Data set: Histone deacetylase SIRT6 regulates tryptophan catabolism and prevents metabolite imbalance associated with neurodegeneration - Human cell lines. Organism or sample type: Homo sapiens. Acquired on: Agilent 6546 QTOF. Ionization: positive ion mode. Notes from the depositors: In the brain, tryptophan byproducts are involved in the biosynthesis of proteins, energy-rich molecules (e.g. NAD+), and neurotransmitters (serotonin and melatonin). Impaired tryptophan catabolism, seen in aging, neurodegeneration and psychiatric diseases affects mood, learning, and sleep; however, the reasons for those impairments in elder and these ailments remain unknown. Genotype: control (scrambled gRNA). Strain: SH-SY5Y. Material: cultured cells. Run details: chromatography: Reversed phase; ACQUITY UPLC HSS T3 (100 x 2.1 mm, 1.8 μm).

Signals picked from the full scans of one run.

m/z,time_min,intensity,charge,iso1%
838.155,8.24,3.1e4,-,-
776.106,8.24,3.0e4,-,-
952.266,8.24,2.4e4,-,-
952.174,8.24,2.3e4,1,51
997.371,8.24,2.1e4,1,35
997.422,8.24,2.0e4,-,-
952.356,8.24,1.8e4,-,-
837.793,8.24,1.6e4,1,80
997.476,8.24,1.6e4,-,-
722.617,8.24,1.5e4,-,-
873.161,8.24,1.4e4,2,80
843.067,8.24,1.4e4,-,-
836.073,8.24,1.4e4,-,-
748.532,8.24,1.3e4,-,-
997.179,8.24,1.2e4,3,140
837.994,8.26,4.8e4,1,28
123.044,8.26,4.4e4,-,-
805.842,8.26,4.0e4,-,-
838.034,8.26,3.8e4,1,31
775.995,8.26,3.7e4,-,-
872.868,8.26,3.6e4,1,44
837.914,8.26,3.5e4,1,54
872.785,8.26,3.3e4,-,-
952.128,8.26,3.1e4,1,38
910.643,8.26,2.6e4,-,-
805.957,8.26,2.6e4,-,-
805.995,8.26,2.4e4,-,-
248.086,8.26,2.3e4,-,-
775.884,8.26,2.3e4,-,-
748.459,8.26,2.1e4,-,-
951.991,8.26,2.1e4,-,-
806.033,8.26,2.0e4,2,60
748.210,8.26,1.9e4,-,-
838.234,8.26,1.9e4,-,-
873.118,8.26,1.9e4,-,-
997.325,8.26,1.7e4,-,-
776.218,8.26,1.6e4,-,-
951.945,8.26,1.5e4,2,76
806.686,8.26,1.5e4,-,-
805.610,8.26,1.5e4,2,75
748.174,8.26,1.4e4,-,-
304.211,8.28,5.0e4,-,-
805.802,8.28,4.2e4,-,-
838.074,8.28,3.7e4,-,-
910.819,8.28,3.7e4,-,-
776.032,8.28,3.4e4,-,-
872.827,8.28,3.4e4,1,61
775.922,8.28,2.9e4,1,31
872.743,8.28,2.8e4,-,-
952.220,8.28,2.6e4,-,-
748.281,8.28,2.6e4,-,-
748.353,8.28,2.4e4,-,-
837.834,8.28,2.3e4,-,-
910.601,8.28,2.1e4,-,-
873.077,8.28,2.1e4,-,-
722.514,8.28,1.6e4,-,-
722.548,8.28,1.5e4,-,-
722.652,8.28,1.4e4,-,-
911.690,8.28,1.4e4,-,-
997.380,8.28,1.4e4,-,-
911.729,8.28,1.3e4,1,58
997.280,8.28,1.2e4,3,115
481.174,8.30,8.3e4,-,-
910.906,8.30,2.5e4,-,-
172.133,8.30,1.7e4,-,-
186.112,8.33,4.6e4,-,-
197.078,8.33,2.1e4,-,-
160.042,8.35,6.2e4,-,-
664.170,8.35,4.5e4,-,-
483.153,8.35,4.3e4,-,-
157.085,8.35,2.9e4,-,-
374.170,8.35,2.1e4,-,-
368.126,8.37,4.8e4,-,-
61.007,8.37,4.8e4,-,-
272.185,8.39,7.0e4,-,-
394.196,8.39,2.2e4,-,-
165.088,8.41,6.4e4,-,-
116.107,8.43,9.7e4,-,-
204.105,8.43,7.7e4,-,-
537.150,8.43,7.0e4,1,24
150.127,8.43,3.6e4,-,-
235.097,8.43,2.9e4,-,-
182.190,8.43,1.7e4,-,-
273.167,8.45,1.0e5,1,15
199.094,8.45,2.0e4,-,-
481.174,8.47,8.1e4,1,27
217.154,8.47,5.5e4,-,-
789.866,8.47,4.1e4,2,99
800.856,8.47,3.3e4,2,72
251.185,8.47,1.9e4,-,-
811.847,8.47,1.5e4,2,81
271.151,8.47,1.3e4,-,-
156.042,8.49,2.2e4,-,-
80.948,8.51,7.5e4,-,-
158.961,8.51,7.2e4,-,-
179.063,8.51,3.8e4,-,-
122.060,8.53,5.2e4,-,-
208.096,8.53,4.6e4,-,-
146.165,8.53,3.5e4,-,-
559.132,8.53,1.6e4,-,-
186.956,8.53,1.6e4,-,-
138.906,8.53,1.5e4,-,-
199.987,8.53,1.4e4,-,-
138.054,8.56,4.7e4,-,-
221.114,8.56,3.4e4,-,-
137.059,8.56,2.1e4,-,-
121.974,8.56,1.2e4,-,-
748.389,8.56,1.2e4,-,-
440.148,8.58,1.1e5,1,25
83.060,8.58,2.5e4,-,-
172.042,8.60,6.6e4,-,-
229.141,8.60,5.8e4,1,14
456.985,8.60,2.9e4,-,-
269.136,8.60,1.4e4,-,-
617.245,8.62,1.1e5,1,37
260.089,8.62,1.1e5,-,-
753.081,8.62,1.0e5,1,46
285.130,8.62,9.4e4,-,-
639.226,8.62,8.0e4,1,43
731.100,8.62,5.7e4,-,-
220.096,8.62,5.4e4,-,-
393.018,8.62,4.7e4,-,-
238.035,8.62,4.4e4,2,32
246.021,8.62,4.3e4,-,-
118.094,8.62,3.5e4,-,-
775.063,8.62,2.7e4,-,-
230.046,8.62,2.5e4,2,42
247.021,8.62,1.9e4,-,-
457.988,8.62,1.8e4,-,-
233.530,8.62,1.5e4,-,-
347.082,8.64,5.7e4,1,19
417.036,8.64,3.2e4,-,-
374.114,8.64,2.4e4,-,-
311.145,8.64,2.2e4,-,-
217.521,8.64,1.5e4,-,-
751.134,8.66,3.9e4,1,43
224.125,8.66,3.9e4,-,-
729.152,8.66,2.9e4,-,-
241.104,8.66,1.7e4,-,-
773.117,8.66,1.6e4,-,-
199.094,8.66,1.5e4,-,-
661.234,8.68,1.0e5,1,43
160.042,8.68,8.7e4,-,-
454.163,8.68,3.6e4,-,-
353.380,8.68,3.6e4,-,-
474.189,8.68,3.6e4,-,-
216.548,8.68,2.8e4,-,-
913.021,8.68,2.3e4,1,34
398.172,8.68,2.1e4,-,-
457.014,8.68,1.5e4,-,-
353.399,8.68,1.4e4,-,-
357.087,8.70,6.7e4,-,-
749.188,8.70,5.1e4,1,38
210.112,8.70,3.7e4,-,-
419.061,8.70,3.1e4,-,-
164.143,8.70,2.6e4,-,-
232.094,8.70,2.5e4,-,-
329.153,8.70,1.3e4,-,-
397.080,8.72,1.1e5,1,24
384.235,8.72,3.6e4,-,-
771.169,8.72,2.7e4,-,-
362.253,8.72,1.8e4,-,-
793.151,8.72,1.5e4,-,-
477.020,8.72,1.5e4,-,-
410.137,8.74,9.1e4,1,22
455.038,8.74,2.2e4,-,-
130.122,8.74,1.7e4,-,-
176.143,8.74,1.4e4,-,-
207.099,8.74,1.3e4,-,-
193.083,8.76,6.6e4,-,-
171.101,8.76,3.5e4,-,-
188.128,8.76,2.4e4,-,-
274.201,8.78,6.8e4,-,-
142.122,8.78,3.7e4,-,-
267.156,8.78,3.2e4,-,-
331.172,8.78,1.3e4,-,-
188.164,8.81,1.3e4,-,-
910.738,8.81,1.3e4,1,55
748.353,8.81,1.2e4,-,-
206.081,8.83,3.9e4,-,-
991.444,8.83,1.6e4,-,-
299.109,8.85,5.6e4,-,-
838.034,8.85,1.8e4,-,-
559.140,8.85,1.5e4,-,-
933.059,8.85,1.3e4,-,-
174.185,8.87,8.6e4,-,-
353.047,8.87,2.8e4,-,-
375.029,8.87,1.6e4,-,-
273.167,8.89,3.6e4,-,-
941.518,8.89,2.2e4,-,-
305.155,8.89,1.3e4,-,-
991.201,8.89,1.3e4,-,-
149.044,8.91,4.7e4,-,-
986.352,8.91,2.0e4,-,-
454.163,8.91,1.3e4,-,-
239.089,8.93,1.1e5,-,-
304.157,8.93,2.4e4,-,-
941.245,8.93,2.4e4,-,-
862.934,8.93,1.5e4,-,-
206.190,8.95,3.4e4,-,-
146.165,8.95,2.8e4,-,-
986.257,8.95,2.1e4,-,-
317.193,8.95,1.5e4,-,-
986.113,8.97,3.7e4,-,-
290.141,8.97,3.1e4,-,-
986.067,8.97,2.4e4,1,42
941.199,8.97,2.0e4,1,63
834.891,8.97,1.8e4,-,-
403.092,8.97,1.7e4,-,-
941.564,8.97,1.7e4,-,-
900.631,8.97,1.6e4,1,42
987.207,8.97,1.4e4,-,-
862.892,8.97,1.3e4,1,49
243.087,8.99,7.2e4,-,-
215.097,8.99,7.1e4,2,26
985.972,8.99,2.2e4,3,94
834.691,8.99,1.6e4,-,-
89.059,9.01,1.0e5,-,-
208.190,9.01,8.9e4,-,-
176.070,9.01,6.1e4,-,-
234.206,9.01,5.7e4,-,-
513.145,9.01,5.2e4,-,-
379.069,9.01,4.8e4,-,-
101.096,9.01,4.4e4,-,-
186.127,9.01,3.7e4,-,-
243.073,9.01,3.1e4,-,-
986.018,9.01,2.9e4,1,31
900.625,9.01,2.0e4,-,-
985.923,9.01,1.6e4,-,-
57.069,9.01,1.6e4,-,-
863.018,9.01,1.6e4,-,-
862.977,9.01,1.5e4,-,-
900.321,9.01,1.5e4,-,-
941.159,9.01,1.4e4,2,94
900.280,9.01,1.3e4,-,-
429.187,9.01,1.2e4,-,-
941.428,9.04,3.1e4,1,37
900.409,9.04,2.2e4,1,56
900.583,9.04,2.0e4,-,-
900.366,9.04,1.9e4,-,-
900.327,9.04,1.8e4,3,99
986.399,9.04,1.6e4,-,-
863.059,9.04,1.5e4,-,-
942.473,9.04,1.4e4,-,-
941.152,9.04,1.4e4,2,96
862.851,9.04,1.3e4,-,-
987.304,9.04,1.2e4,-,-
165.091,9.06,6.8e4,-,-
171.101,9.06,5.1e4,-,-
941.383,9.06,3.0e4,1,47
900.496,9.06,2.4e4,-,-
942.245,9.06,1.6e4,2,59
933.117,9.06,1.3e4,-,-
986.163,9.08,2.7e4,-,-
941.291,9.08,2.6e4,-,-
219.138,9.08,2.3e4,-,-
277.140,9.08,2.1e4,-,-
900.453,9.08,2.1e4,1,39
211.094,9.08,1.8e4,-,-
863.101,9.08,1.5e4,-,-
257.135,9.10,8.2e4,1,14
592.330,9.10,3.6e4,-,-
941.337,9.10,3.4e4,1,42
331.208,9.10,2.9e4,-,-
570.348,9.10,2.0e4,-,-
988.299,9.10,1.3e4,1,62
852.522,9.10,1.2e4,-,-
988.529,9.12,5.5e4,-,-
988.705,9.12,4.8e4,1,32
988.409,9.12,3.1e4,-,-
933.723,9.12,2.9e4,-,-
989.999,9.12,2.6e4,1,82
933.667,9.12,2.5e4,3,89
990.114,9.12,2.3e4,-,-
988.999,9.12,2.2e4,-,-
989.060,9.12,2.1e4,-,-
934.942,9.12,2.1e4,-,-
933.552,9.12,2.0e4,3,174
900.540,9.12,2.0e4,-,-
884.579,9.12,1.8e4,-,-
934.889,9.12,1.7e4,-,-
884.736,9.12,1.6e4,-,-
991.407,9.12,1.5e4,1,79
991.467,9.12,1.5e4,-,-
884.631,9.12,1.4e4,-,-
884.841,9.12,1.4e4,1,90
884.524,9.12,1.2e4,-,-
988.647,9.14,5.0e4,1,29
988.588,9.14,4.7e4,1,29
988.765,9.14,4.6e4,1,46
988.824,9.14,4.5e4,1,59
988.469,9.14,3.8e4,-,-
988.883,9.14,3.7e4,1,94
933.778,9.14,3.2e4,1,32
990.058,9.14,2.5e4,-,-
988.351,9.14,2.1e4,-,-
316.284,9.14,1.9e4,-,-
990.174,9.14,1.8e4,-,-
934.999,9.14,1.7e4,-,-
934.056,9.14,1.5e4,-,-
990.234,9.14,1.5e4,-,-
935.055,9.14,1.4e4,-,-
935.109,9.14,1.4e4,1,67
991.345,9.14,1.4e4,1,80
884.684,9.14,1.4e4,-,-
884.790,9.14,1.3e4,-,-
992.529,9.14,1.3e4,-,-
934.830,9.14,1.2e4,-,-
258.242,9.16,5.0e4,-,-
988.939,9.16,3.2e4,1,95
218.120,9.16,2.4e4,-,-
933.611,9.16,2.4e4,3,113
933.499,9.16,1.4e4,3,211
942.197,9.16,1.3e4,-,-
942.110,9.16,1.2e4,-,-
351.100,9.18,8.0e4,-,-
175.133,9.18,3.5e4,-,-
307.110,9.18,2.9e4,-,-
138.906,9.18,1.8e4,-,-
182.153,9.18,1.4e4,-,-
223.130,9.22,1.3e4,-,-
198.862,9.22,1.2e4,-,-
207.159,9.24,6.4e4,-,-
224.185,9.24,4.1e4,-,-
238.141,9.24,3.5e4,-,-
485.104,9.24,2.1e4,-,-
941.524,9.24,1.3e4,-,-
857.064,9.24,1.3e4,-,-
991.498,9.24,1.3e4,-,-
253.140,9.27,1.4e4,-,-
805.957,9.27,1.3e4,-,-
196.865,9.27,1.2e4,-,-
177.127,9.29,5.0e4,-,-
830.313,9.29,1.4e4,-,-
991.387,9.29,1.3e4,-,-
195.099,9.31,1.3e4,-,-
202.180,9.33,3.1e4,-,-
872.827,9.33,1.4e4,-,-
986.400,9.33,1.3e4,1,65
149.533,9.35,6.2e4,-,-
264.143,9.35,4.9e4,-,-
988.537,9.35,1.3e4,-,-
494.080,9.37,1.1e5,-,-
955.206,9.37,6.9e4,-,-
160.042,9.37,6.4e4,-,-
558.047,9.37,4.5e4,-,-
977.187,9.37,4.5e4,-,-
718.167,9.37,3.8e4,-,-
949.195,9.37,3.1e4,-,-
202.216,9.39,2.8e4,-,-
560.044,9.39,1.8e4,-,-
199.094,9.39,1.4e4,-,-
267.120,9.39,1.2e4,-,-
985.976,9.39,1.2e4,-,-
183.078,9.41,9.9e4,-,-
332.242,9.41,8.8e4,-,-
251.185,9.41,4.6e4,-,-
246.094,9.43,4.8e4,-,-
179.104,9.45,6.6e4,-,-
986.077,9.45,1.3e4,-,-
288.216,9.47,9.4e4,-,-
900.541,9.47,1.6e4,-,-
157.122,9.47,1.6e4,-,-
167.106,9.50,3.0e4,-,-
986.022,9.50,1.4e4,-,-
297.090,9.54,3.1e4,-,-
941.246,9.54,1.5e4,-,-
138.906,9.60,1.6e4,-,-
986.305,9.60,1.2e4,-,-
196.865,9.60,1.2e4,-,-
118.094,9.64,2.8e4,-,-
221.114,9.66,3.0e4,-,-
452.184,9.68,2.9e4,-,-
198.862,9.68,1.2e4,-,-
852.446,9.68,1.2e4,-,-
199.130,9.70,2.0e4,-,-
988.588,9.75,1.2e4,-,-
852.551,9.77,1.3e4,-,-
186.058,9.81,1.2e4,-,-
252.157,9.83,4.3e4,-,-
230.174,9.83,3.4e4,-,-
232.136,9.85,2.3e4,-,-
988.645,9.85,1.3e4,-,-
246.242,9.87,1.0e5,-,-
279.204,9.89,3.8e4,-,-
202.216,9.91,4.2e4,-,-
307.110,9.91,1.7e4,-,-
337.245,9.95,9.4e4,-,-
163.075,9.98,9.3e4,-,-
315.177,9.98,5.4e4,-,-
572.142,9.98,4.3e4,-,-
118.094,9.98,2.9e4,-,-
991.202,9.98,1.3e4,-,-
262.237,10.00,6.7e4,-,-
243.156,10.00,3.0e4,-,-
150.091,10.00,2.4e4,-,-
357.087,10.06,6.3e4,-,-
287.182,10.06,2.1e4,-,-
687.214,10.08,8.0e4,1,40
221.114,10.08,3.7e4,-,-
